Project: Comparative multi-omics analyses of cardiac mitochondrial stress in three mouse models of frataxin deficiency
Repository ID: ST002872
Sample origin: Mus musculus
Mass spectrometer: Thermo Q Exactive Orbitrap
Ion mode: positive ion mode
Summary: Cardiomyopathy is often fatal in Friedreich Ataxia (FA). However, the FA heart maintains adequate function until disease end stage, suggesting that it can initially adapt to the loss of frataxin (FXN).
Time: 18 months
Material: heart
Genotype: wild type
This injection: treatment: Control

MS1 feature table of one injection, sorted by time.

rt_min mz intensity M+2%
15.41 570.207 5.4e4 -
15.41 340.190 5.2e4 -
15.41 112.076 4.5e4 -
15.41 399.144 4.2e4 -
15.41 654.108 4.1e4 -
15.41 250.051 4.0e4 -
15.41 531.072 3.6e4 -
15.41 363.046 3.4e4 -
15.41 632.168 3.2e4 -
15.43 74.071 1.2e5 -
15.43 270.148 5.1e4 -
15.43 229.103 2.8e4 -
15.45 128.071 3.7e5 -
15.45 148.060 2.0e5 -
15.45 100.076 1.9e5 -
15.45 117.102 5.4e4 -
15.45 159.100 3.1e4 -
15.47 99.092 1.6e5 -
15.47 307.161 5.7e4 -
15.49 508.044 3.0e4 -
15.51 155.081 4.5e4 -
15.54 126.022 3.9e5 -
15.54 133.074 2.8e5 -
15.54 204.123 2.2e5 -
15.54 148.004 2.9e4 -
15.56 466.112 1.3e5 -
15.67 175.108 9.0e4 -
15.67 318.037 3.4e4 -
15.69 133.074 1.2e5 -
15.71 175.110 3.0e5 -
15.71 98.060 2.9e4 -
15.73 175.105 5.9e4 -
15.73 358.029 5.9e4 -
15.75 175.103 3.0e4 -
15.78 157.108 3.6e4 -
15.78 161.071 3.0e4 -
15.80 175.127 2.9e5 -
15.80 175.125 2.1e5 -
15.80 317.059 8.9e4 -
15.80 355.086 7.7e4 -
15.80 349.230 6.1e4 -
15.80 175.131 5.6e4 -
15.80 371.212 5.2e4 -
15.80 537.097 2.9e4 -
15.82 219.083 1.7e5 -
15.82 295.077 1.2e5 -
15.82 151.096 1.1e5 -
15.84 158.092 5.1e5 -
15.84 386.206 2.9e5 5
15.84 70.065 7.6e4 -
15.84 109.076 3.8e4 -
15.84 393.041 3.2e4 -
15.84 319.119 2.9e4 -
15.86 129.113 1.1e5 -
15.88 145.108 1.3e5 -
15.88 175.129 9.5e4 -
15.88 179.090 4.6e4 -
15.91 173.103 1.7e5 -
15.91 523.998 1.3e5 -
15.93 146.092 4.6e4 -
15.95 158.154 4.7e5 -
15.97 221.110 4.0e4 -
15.99 603.023 6.0e4 -
15.99 422.035 5.0e4 -
15.99 174.088 3.5e4 -
16.02 598.068 1.8e5 -
16.02 405.009 7.0e4 -
16.04 128.082 4.8e4 -
16.15 88.050 3.1e4 -
16.17 189.134 3.9e5 -
16.31 346.982 4.2e4 -
16.31 432.887 4.0e4 -
16.33 331.944 3.8e4 -
16.38 162.112 3.1e5 -
16.38 133.074 1.3e5 -
16.38 110.060 5.0e4 -
16.40 74.060 1.9e5 -
16.40 90.091 1.2e5 -
16.47 260.171 5.0e4 -
16.53 275.978 8.0e4 -
16.56 167.081 4.6e4 -
16.56 150.055 4.1e4 -
16.58 137.071 6.5e4 -
16.64 116.082 4.5e4 -
16.69 220.925 4.5e4 -
16.80 261.121 6.3e4 -
16.82 377.925 2.8e4 -
16.87 142.948 2.5e5 -
16.87 183.975 8.6e4 -
16.91 454.869 6.9e4 -
16.91 262.907 6.2e4 -
16.96 96.044 7.5e4 -
17.21 204.922 4.0e4 -
17.27 158.154 4.6e5 -
17.27 105.042 2.6e5 -
17.27 226.904 3.2e4 -
17.32 139.087 4.0e4 -
17.34 122.096 4.4e4 -
17.45 164.930 2.8e5 -
17.45 186.912 4.6e4 -
17.50 124.076 3.5e4 -
17.57 187.037 3.8e4 -
17.63 228.064 5.1e4 -
17.63 186.995 4.6e4 -
17.63 476.852 4.2e4 -
17.68 226.988 2.9e4 -
17.70 296.926 5.2e4 -
17.70 338.936 4.3e4 -
17.70 144.592 3.7e4 -
17.72 405.199 5.3e4 -
17.72 375.937 4.7e4 -
17.72 210.956 3.1e4 -
17.75 374.903 1.1e5 -
17.75 264.011 6.0e4 -
17.75 339.970 5.9e4 -
17.75 146.019 3.4e4 -
17.75 536.861 3.0e4 -
17.77 153.066 3.7e4 -
17.81 143.040 3.3e4 -
17.84 240.011 6.0e4 -
17.84 293.988 5.2e4 -
17.84 262.977 3.0e4 -
17.86 168.946 9.4e4 -
17.86 168.123 5.0e4 -
17.86 234.918 4.4e4 -
17.86 316.080 2.8e4 -
17.88 198.001 6.3e4 -
17.90 227.060 4.9e5 -
17.90 203.061 1.8e5 -
17.90 351.937 7.4e4 -
17.90 452.880 5.9e4 -
17.90 144.927 4.9e4 -
17.93 298.944 1.3e5 -
17.93 88.076 1.2e5 -
17.93 162.034 1.1e5 -
17.93 222.001 7.3e4 -
17.93 393.297 7.0e4 -
17.93 245.071 4.7e4 -
17.93 185.050 4.2e4 -
17.93 250.051 4.0e4 -
17.93 146.165 3.7e4 -
17.93 88.112 3.4e4 -
17.95 204.045 1.1e5 -
17.95 418.892 5.0e4 -
17.95 307.018 3.9e4 -
17.97 315.970 3.6e4 -
18.02 206.027 8.5e4 -
18.02 247.004 6.7e4 -
18.04 206.077 4.0e5 15
18.04 225.072 1.7e5 -
18.04 183.061 1.3e5 -
18.04 166.052 8.8e4 -
18.04 241.049 5.9e4 -
18.06 98.071 4.0e5 -
18.06 85.076 4.1e4 -
18.06 202.056 2.8e4 -
18.09 99.079 8.6e4 -
18.09 100.063 5.1e4 -
18.09 179.093 4.0e4 -
18.09 137.082 3.2e4 -
18.09 199.039 3.1e4 -
18.09 196.119 3.0e4 -
18.11 222.055 1.1e5 -
18.11 153.077 6.0e4 -
18.15 171.149 5.1e5 -
18.18 246.109 6.2e4 -
18.18 200.953 2.9e4 -
18.20 177.987 3.2e4 -
18.20 266.088 3.1e4 -
18.25 156.005 9.6e4 -
18.29 156.990 1.0e5 -
18.29 178.971 3.2e4 -
18.41 259.190 5.2e4 -
18.41 213.159 4.6e4 -
18.41 279.159 3.0e4 -
18.43 162.034 5.0e5 -
18.43 175.119 1.6e5 -
18.45 180.159 1.2e5 -
18.45 159.157 1.1e5 -
18.45 389.345 8.8e4 -
18.45 239.139 8.2e4 -
18.45 462.146 7.9e4 -
18.45 327.008 3.3e4 -
18.48 372.319 2.2e5 -
18.48 107.967 1.1e5 -
18.48 304.248 7.5e4 -
18.48 194.085 5.7e4 -
18.48 214.091 4.7e4 -
18.48 211.096 3.7e4 -
18.50 130.966 8.6e4 -
18.50 132.965 3.6e4 -
18.50 240.925 3.5e4 -
18.50 261.121 2.9e4 -
18.52 142.948 3.9e5 -
18.52 233.967 3.2e4 -
18.52 203.006 3.1e4 -
18.52 172.097 3.1e4 -
18.54 203.061 2.1e5 -
18.54 428.036 1.2e5 -
18.54 216.011 5.8e4 -
